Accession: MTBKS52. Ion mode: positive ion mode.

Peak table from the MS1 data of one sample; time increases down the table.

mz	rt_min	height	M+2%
422.034	4.42	1.7e1	-
840.043	4.43	5.6e1	-
1302.143	4.43	5.0e1	-
421.039	4.43	3.0e1	-
1627.156	4.43	2.8e1	-
177.053	4.43	2.1e1	-
647.113	4.44	7.8e1	-
219.097	4.44	3.6e1	-
449.087	4.45	2.3e1	-
556.145	4.45	1.5e1	-
804.364	4.46	4.1e1	-
577.106	4.47	6.1e1	-
155.034	4.47	1.8e1	-
612.111	4.48	5.0e1	-
158.002	4.48	3.6e1	-
737.356	4.49	5.2e1	-
736.680	4.49	5.0e1	-
279.163	4.49	2.5e1	-
771.151	4.51	4.6e1	-
374.211	4.52	6.7e1	-
211.090	4.52	1.8e1	-
772.129	4.52	1.6e1	-
128.954	4.52	3.5e1	-
715.084	4.53	6.5e1	-
186.958	4.53	3.4e1	-
580.143	4.53	2.6e1	-
201.125	4.53	1.9e1	-
110.019	4.53	1.5e1	-
594.117	4.55	4.5e1	-
627.128	4.55	3.5e1	-
598.132	4.55	2.7e1	-
111.987	4.55	1.9e1	-
435.099	4.56	5.5e1	-
186.950	4.56	2.0e1	-
779.111	4.57	7.0e1	-
406.035	4.57	3.3e1	-
756.113	4.58	7.7e1	-
632.286	4.58	3.3e1	-
814.085	4.58	2.1e1	-
809.105	4.59	7.1e1	-
